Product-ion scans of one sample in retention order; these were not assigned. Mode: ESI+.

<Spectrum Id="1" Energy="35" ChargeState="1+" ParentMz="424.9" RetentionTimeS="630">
<mz_array>159.0 309.9 311.0 329.9 331.1 335.2 381.1 383.8 389.3 406.3 407.0 407.7</mz_array>
<intensity_array>1.000 0.045 0.070 0.038 0.188 0.022 0.022 0.035 0.024 0.121 0.095 0.032</intensity_array>
</Spectrum>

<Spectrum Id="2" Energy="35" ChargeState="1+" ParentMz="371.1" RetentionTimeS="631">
<mz_array>129.1 147.0 277.0 282.1 283.2 352.8 355.1</mz_array>
<intensity_array>0.034 0.029 0.028 0.038 0.022 0.068 1.000</intensity_array>
</Spectrum>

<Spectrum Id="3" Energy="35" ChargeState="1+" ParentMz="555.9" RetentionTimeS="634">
<mz_array>291.1 306.8 421.0 425.1 426.0 442.6 443.2 461.6 463.0 523.1 537.9 539.2 540.0 555.7</mz_array>
<intensity_array>0.030 0.037 0.096 0.052 0.033 0.337 0.633 0.034 0.215 0.028 0.087 0.524 1.000 0.034</intensity_array>
</Spectrum>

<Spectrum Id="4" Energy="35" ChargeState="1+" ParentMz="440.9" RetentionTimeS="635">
<mz_array>158.9 160.1 174.9 194.9 223.3 281.1 291.1 294.4 295.2 306.2 315.0 327.3 328.0 329.2 347.2 348.1 355.1 365.1 367.2 378.2 380.1 388.9 397.1 398.0 399.0 401.2 405.2 406.4 410.9 414.3 417.9 421.8 423.0 423.9 425.0 439.1</mz_array>
<intensity_array>0.859 0.075 0.045 0.061 0.135 0.050 0.062 0.047 0.058 0.051 0.130 0.113 0.127 0.051 0.480 0.250 0.052 0.078 0.047 0.049 0.054 0.060 0.122 0.259 0.114 0.047 0.087 0.046 0.109 0.099 0.053 0.075 1.000 0.759 0.129 0.056</intensity_array>
</Spectrum>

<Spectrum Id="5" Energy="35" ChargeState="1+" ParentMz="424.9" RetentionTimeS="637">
<mz_array>158.9 233.6 310.8 330.9 334.7 348.9 383.9 406.3 407.0</mz_array>
<intensity_array>1.000 0.021 0.066 0.184 0.024 0.037 0.020 0.106 0.134</intensity_array>
</Spectrum>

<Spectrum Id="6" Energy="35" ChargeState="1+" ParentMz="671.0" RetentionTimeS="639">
<mz_array>305.5 325.2 346.8 425.3 445.2 484.5 491.6 515.3 516.0 534.5 539.6 540.3 556.0 556.9 572.4 576.2 577.1 581.9 608.1 612.9 629.5 631.3 634.1 652.8 653.9</mz_array>
<intensity_array>0.217 0.063 0.053 0.049 0.047 0.073 0.030 0.073 0.029 0.067 0.802 0.517 0.264 1.000 0.036 0.116 0.556 0.248 0.030 0.054 0.075 0.051 0.093 0.686 0.454</intensity_array>
</Spectrum>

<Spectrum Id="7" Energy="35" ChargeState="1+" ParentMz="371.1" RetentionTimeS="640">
<mz_array>129.0 146.9 258.9 282.1 353.1 355.1</mz_array>
<intensity_array>0.029 0.028 0.037 0.027 0.053 1.000</intensity_array>
</Spectrum>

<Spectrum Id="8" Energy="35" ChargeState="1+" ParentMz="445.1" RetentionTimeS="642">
<mz_array>331.1 341.0 351.0 372.2 426.9 429.1</mz_array>
<intensity_array>0.061 0.249 0.041 0.021 0.184 1.000</intensity_array>
</Spectrum>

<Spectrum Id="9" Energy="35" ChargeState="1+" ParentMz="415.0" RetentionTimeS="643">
<mz_array>320.8 327.0 344.8 397.0 399.1</mz_array>
<intensity_array>0.031 1.000 0.095 0.030 0.038</intensity_array>
</Spectrum>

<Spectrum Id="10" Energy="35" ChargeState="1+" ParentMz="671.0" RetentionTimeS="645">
<mz_array>203.2 357.0 430.8 452.8 462.9 497.1 498.8 509.6 514.6 527.4 534.9 537.1 539.6 540.3 544.8 556.1 556.9 558.1 560.0 572.3 575.0 576.8 578.4 608.2 636.5 651.4 652.9 653.9 654.7 671.0</mz_array>
<intensity_array>0.032 0.065 0.064 0.120 0.030 0.118 0.114 0.038 0.063 0.041 0.043 0.046 0.420 0.326 0.123 0.336 1.000 0.038 0.029 0.028 0.118 0.527 0.033 0.081 0.058 0.113 0.840 0.092 0.065 0.077</intensity_array>
</Spectrum>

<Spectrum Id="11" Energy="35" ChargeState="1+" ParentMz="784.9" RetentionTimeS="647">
<mz_array>493.3 525.3 533.1 560.8 610.6 614.4 648.5 666.2 669.6 670.9 672.0 685.7 737.0 761.4 766.5 767.5 768.1</mz_array>
<intensity_array>0.069 0.217 0.271 0.070 0.079 0.123 0.123 0.143 0.190 1.000 0.072 0.146 0.264 0.104 0.875 0.497 0.368</intensity_array>
</Spectrum>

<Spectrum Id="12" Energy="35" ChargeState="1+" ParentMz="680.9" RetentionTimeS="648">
<mz_array>431.0 493.0 507.4 545.0 548.8 565.9 566.9 583.8 584.8 586.8 587.4 604.7 634.7 649.1 662.0 663.0</mz_array>
<intensity_array>0.058 0.061 0.037 0.055 0.034 0.047 0.074 0.020 0.026 1.000 0.025 0.040 0.023 0.023 0.024 0.025</intensity_array>
</Spectrum>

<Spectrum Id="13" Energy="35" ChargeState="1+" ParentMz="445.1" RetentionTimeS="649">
<mz_array>331.0 341.0 350.7 358.6 426.8 427.9 429.0</mz_array>
<intensity_array>0.061 0.160 0.030 0.028 0.278 0.039 1.000</intensity_array>
</Spectrum>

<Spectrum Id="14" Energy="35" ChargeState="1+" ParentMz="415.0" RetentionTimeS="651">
<mz_array>321.2 327.0 344.3 344.9 397.0 399.1</mz_array>
<intensity_array>0.027 1.000 0.031 0.085 0.046 0.053</intensity_array>
</Spectrum>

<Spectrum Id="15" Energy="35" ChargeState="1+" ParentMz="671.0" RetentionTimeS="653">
<mz_array>325.0 325.8 365.2 415.1 445.9 496.5 510.0 521.2 534.4 536.0 539.7 541.2 555.0 556.1 557.1 573.0 574.4 575.0 576.4 577.1 581.2 590.0 591.0 603.4 606.4 610.9 614.0 621.6 626.2 627.8 640.1 643.4 652.0 653.2 655.1 670.6</mz_array>
<intensity_array>0.057 0.035 0.088 0.052 0.025 0.161 0.044 0.104 0.029 0.072 0.749 0.152 0.104 0.568 0.651 0.038 0.198 0.135 0.207 0.160 0.065 0.057 0.023 0.027 0.022 0.032 0.059 0.029 0.029 0.046 0.030 0.043 0.470 1.000 0.049 0.045</intensity_array>
</Spectrum>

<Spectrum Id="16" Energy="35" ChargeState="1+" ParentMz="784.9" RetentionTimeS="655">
<mz_array>273.3 527.7 535.0 556.2 573.6 588.0 589.6 596.9 623.1 632.3 649.1 656.6 659.3 670.1 671.2 675.8 691.0 713.1 740.5 750.4 766.3 766.9 784.7</mz_array>
<intensity_array>0.159 0.105 0.147 0.233 0.364 0.088 0.255 0.333 0.138 0.100 0.534 0.314 0.115 1.000 0.461 0.256 0.974 0.121 0.224 0.317 0.451 0.231 0.133</intensity_array>
</Spectrum>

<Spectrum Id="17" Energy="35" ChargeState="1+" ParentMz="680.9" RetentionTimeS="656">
<mz_array>279.1 492.9 545.0 566.3 567.0 586.9 605.0 619.1 661.8 662.9 680.9</mz_array>
<intensity_array>0.029 0.089 0.043 0.065 0.073 1.000 0.023 0.021 0.035 0.088 0.025</intensity_array>
</Spectrum>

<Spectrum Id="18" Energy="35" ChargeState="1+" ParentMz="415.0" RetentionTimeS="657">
<mz_array>326.0 326.9 344.1 344.8 396.9 399.2</mz_array>
<intensity_array>0.030 1.000 0.031 0.101 0.053 0.040</intensity_array>
</Spectrum>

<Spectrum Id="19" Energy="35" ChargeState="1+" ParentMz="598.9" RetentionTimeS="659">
<mz_array>242.9 332.9 411.9 430.9 436.2 462.0 462.6 466.3 467.0 470.9 483.8 484.9 501.5 504.3 505.2 522.4 523.0 523.9 535.4 541.8 553.3 555.1 557.1 562.2 563.1 571.0 579.1 580.9 581.9 598.5 599.2</mz_array>
<intensity_array>0.023 0.075 0.028 0.057 0.024 0.043 0.045 0.044 0.034 0.180 0.521 0.450 0.070 0.143 0.198 0.027 0.043 0.031 0.025 0.037 0.061 0.056 0.027 0.028 0.022 0.028 0.061 1.000 0.257 0.225 0.104</intensity_array>
</Spectrum>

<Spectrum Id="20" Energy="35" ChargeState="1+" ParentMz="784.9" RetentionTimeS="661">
<mz_array>249.2 538.4 579.2 590.2 623.8 648.0 649.1 652.2 653.7 670.0 671.0 688.5 690.9 708.7 712.0 740.9 743.9 751.0 758.9 764.5 766.6 767.7</mz_array>
<intensity_array>0.042 0.053 0.135 0.033 0.118 0.257 0.116 0.043 0.083 0.185 0.709 0.297 0.159 0.041 0.140 0.065 0.079 0.427 0.456 0.104 1.000 0.206</intensity_array>
</Spectrum>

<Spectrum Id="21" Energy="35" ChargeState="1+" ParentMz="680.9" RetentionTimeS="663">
<mz_array>492.5 493.1 565.9 567.0 586.8 587.5 601.9 660.1 662.1 663.0 663.9</mz_array>
<intensity_array>0.040 0.032 0.023 0.085 1.000 0.025 0.023 0.065 0.050 0.074 0.055</intensity_array>
</Spectrum>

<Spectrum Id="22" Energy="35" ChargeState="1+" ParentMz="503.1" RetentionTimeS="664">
<mz_array>221.1 281.1 298.6 341.2 388.9 409.1 415.1 484.9 502.8</mz_array>
<intensity_array>0.060 1.000 0.056 0.117 0.058 0.046 0.287 0.076 0.024</intensity_array>
</Spectrum>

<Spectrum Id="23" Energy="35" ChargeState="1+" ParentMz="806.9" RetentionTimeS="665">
<mz_array>545.3 564.1 578.7 632.0 661.2 670.9 692.8 694.2 713.0 730.5 769.6 770.7 772.4 780.8 784.5 788.6 790.2</mz_array>
<intensity_array>0.418 0.108 0.135 0.151 0.257 0.317 0.674 0.078 0.626 0.159 0.061 0.348 0.274 0.494 0.541 1.000 0.339</intensity_array>
</Spectrum>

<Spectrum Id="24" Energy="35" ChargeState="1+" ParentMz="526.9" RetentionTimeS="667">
<mz_array>413.0 432.3 432.9 449.5 508.1 508.9 526.9</mz_array>
<intensity_array>0.058 0.125 1.000 0.022 0.050 0.069 0.023</intensity_array>
</Spectrum>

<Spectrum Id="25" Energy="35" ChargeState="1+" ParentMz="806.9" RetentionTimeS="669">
<mz_array>402.3 441.1 471.1 534.7 576.7 578.8 602.4 612.2 658.8 671.1 674.2 692.0 692.8 694.1 695.9 699.1 710.7 711.9 713.5 727.3 745.0 747.0 771.0 789.3 792.2 806.8</mz_array>
<intensity_array>0.095 0.097 0.079 0.066 0.152 0.160 0.086 0.069 0.112 0.257 0.113 0.179 1.000 0.093 0.182 0.053 0.222 0.173 0.107 0.289 0.169 0.088 0.120 0.879 0.125 0.063</intensity_array>
</Spectrum>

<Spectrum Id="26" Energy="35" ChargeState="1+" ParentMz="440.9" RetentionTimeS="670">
<mz_array>157.2 159.0 254.2 281.9 305.0 306.1 311.6 313.1 315.2 321.1 326.2 327.0 327.9 328.9 340.1 340.9 347.0 347.8 348.6 354.2 366.1 368.3 370.0 377.0 400.0 400.7 409.5 411.9 423.1 424.1 424.9 426.2 440.6</mz_array>
<intensity_array>0.031 0.772 0.021 0.043 0.149 0.040 0.030 0.024 0.170 0.036 0.031 0.228 0.072 0.064 0.025 0.069 0.357 0.062 0.058 0.045 0.032 0.040 0.078 0.024 0.113 0.090 0.054 0.024 0.632 1.000 0.259 0.076 0.181</intensity_array>
</Spectrum>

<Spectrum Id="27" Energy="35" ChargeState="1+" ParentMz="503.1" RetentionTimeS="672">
<mz_array>221.1 281.1 298.3 299.0 341.1 388.7 408.6 409.2 415.1 484.9 485.9</mz_array>
<intensity_array>0.057 1.000 0.071 0.042 0.086 0.021 0.035 0.029 0.297 0.098 0.023</intensity_array>
</Spectrum>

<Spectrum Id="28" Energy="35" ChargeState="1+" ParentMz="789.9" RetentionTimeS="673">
<mz_array>449.2 499.3 563.3 601.0 615.3 625.3 654.7 657.9 674.8 675.9 692.6 693.9 695.0 696.0 713.0 714.1 725.6 733.1 769.8 770.8 771.8 773.0 790.1</mz_array>
<intensity_array>0.127 0.355 0.101 0.058 0.164 0.074 0.116 0.479 1.000 0.078 0.326 0.157 0.093 0.085 0.180 0.157 0.238 0.655 0.139 0.147 0.720 0.169 0.074</intensity_array>
</Spectrum>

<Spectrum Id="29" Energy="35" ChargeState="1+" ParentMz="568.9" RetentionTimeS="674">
<mz_array>288.8 301.9 360.8 388.0 395.1 432.0 432.8 433.4 453.9 455.0 472.7 473.9 474.9 491.7 492.8 548.1 549.9 550.9 551.8 569.0</mz_array>
<intensity_array>0.031 0.023 0.041 0.029 0.042 0.040 0.044 0.029 0.057 1.000 0.351 0.077 0.077 0.028 0.031 0.028 0.132 0.305 0.039 0.038</intensity_array>
</Spectrum>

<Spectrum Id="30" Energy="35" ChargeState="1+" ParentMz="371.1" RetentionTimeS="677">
<mz_array>147.0 259.0 282.1 283.2 352.8 355.0</mz_array>
<intensity_array>0.032 0.036 0.020 0.022 0.081 1.000</intensity_array>
</Spectrum>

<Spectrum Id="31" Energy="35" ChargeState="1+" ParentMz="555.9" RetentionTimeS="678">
<mz_array>420.2 425.0 426.1 442.9 462.9 538.9 539.9 556.2</mz_array>
<intensity_array>0.022 0.047 0.021 0.371 0.098 0.383 1.000 0.037</intensity_array>
</Spectrum>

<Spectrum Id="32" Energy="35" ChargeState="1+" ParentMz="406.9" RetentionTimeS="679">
<mz_array>136.1 141.1 173.2 200.8 241.2 276.0 292.9 310.8 311.9 313.0 330.6 346.1 360.2 361.5 362.7 365.4 371.0 374.1 387.4 388.1 388.8 389.8 406.9</mz_array>
<intensity_array>0.022 0.041 0.021 0.065 0.044 0.033 0.260 0.036 0.490 0.577 0.069 0.026 0.032 0.058 0.081 0.020 0.023 0.035 0.128 0.266 1.000 0.042 0.268</intensity_array>
</Spectrum>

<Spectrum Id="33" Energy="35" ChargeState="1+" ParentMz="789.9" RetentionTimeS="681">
<mz_array>354.5 361.2 382.9 385.9 386.8 564.2 620.9 628.2 631.8 638.4 643.7 653.9 672.4 675.3 676.3 694.4 695.1 695.8 713.8 727.2 735.0 745.3 763.5 770.1 771.4 772.3 773.0 776.6</mz_array>
<intensity_array>0.678 0.225 0.160 0.138 0.286 0.194 0.509 0.218 0.297 0.157 0.273 0.524 0.477 0.742 0.478 0.393 0.234 0.525 0.402 0.287 0.103 0.603 1.000 0.213 0.851 0.385 0.387 0.144</intensity_array>
</Spectrum>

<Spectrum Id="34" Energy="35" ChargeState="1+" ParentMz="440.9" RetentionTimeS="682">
<mz_array>159.0 160.4 169.3 191.2 214.1 259.7 264.0 305.0 309.1 327.1 327.9 329.5 339.3 347.1 348.0 365.7 366.7 383.2 385.0 397.5 398.8 399.9 400.8 403.8 405.2 406.9 410.2 411.0 412.9 413.5 421.5 422.8 423.8 424.7 425.4 441.1</mz_array>
<intensity_array>0.339 0.024 0.023 0.037 0.049 0.057 0.031 0.100 0.040 0.168 0.069 0.034 0.046 0.456 0.230 0.031 0.021 0.023 0.030 0.038 0.031 0.056 0.092 0.022 0.079 0.023 0.021 0.034 0.042 0.030 0.054 1.000 0.593 0.233 0.046 0.137</intensity_array>
</Spectrum>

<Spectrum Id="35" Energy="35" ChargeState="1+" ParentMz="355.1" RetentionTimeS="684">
<mz_array>266.9 284.9 339.0</mz_array>
<intensity_array>1.000 0.154 0.052</intensity_array>
</Spectrum>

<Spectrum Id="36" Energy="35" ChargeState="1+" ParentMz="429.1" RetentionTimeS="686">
<mz_array>293.1 315.0 318.9 334.9 341.1 358.2 358.8 410.8</mz_array>
<intensity_array>0.080 0.047 0.059 0.063 1.000 0.025 0.053 0.042</intensity_array>
</Spectrum>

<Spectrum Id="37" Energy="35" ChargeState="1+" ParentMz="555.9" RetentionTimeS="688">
<mz_array>377.1 420.1 421.1 441.9 443.0 460.5 462.1 463.0 538.1 539.3 540.0 556.0</mz_array>
<intensity_array>0.025 0.029 0.021 0.059 0.345 0.023 0.050 0.111 0.086 0.622 1.000 0.054</intensity_array>
</Spectrum>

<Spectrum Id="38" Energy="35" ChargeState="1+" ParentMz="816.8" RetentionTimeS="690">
<mz_array>411.0 430.0 431.1 432.1 535.5 545.1 586.7 609.0 628.8 634.5 646.9 679.9 681.1 701.9 702.8 718.9 720.8 721.8 722.9 740.7 755.9 772.7 773.8 788.8 798.8 799.5</mz_array>
<intensity_array>0.030 0.037 0.042 0.049 0.038 0.030 0.022 0.027 0.118 0.041 0.022 0.024 0.249 0.105 0.303 0.021 0.051 0.044 1.000 0.323 0.025 0.027 0.023 0.030 0.174 0.060</intensity_array>
</Spectrum>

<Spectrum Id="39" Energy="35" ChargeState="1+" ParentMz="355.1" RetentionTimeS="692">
<mz_array>267.0 285.1 339.1</mz_array>
<intensity_array>1.000 0.125 0.033</intensity_array>
</Spectrum>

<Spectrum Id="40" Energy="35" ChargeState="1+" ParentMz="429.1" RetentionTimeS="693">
<mz_array>293.2 315.0 318.9 335.0 341.0 357.7 358.7 410.8</mz_array>
<intensity_array>0.068 0.040 0.055 0.076 1.000 0.028 0.096 0.050</intensity_array>
</Spectrum>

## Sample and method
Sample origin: Homo sapiens
Mass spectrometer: Thermo LTQ XL
Run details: material: sweat; method: gel loaded with 2ug_Protein; fraction: gel slice F; treatment: exercise on treadmill; chromatography: Reversed phase; Easy-Spray PepMap 50µm x 150µm, 100Å, 2µm
Project: The in-gel proteomic characterization of exercise-induced sweat - (part III)
Accession: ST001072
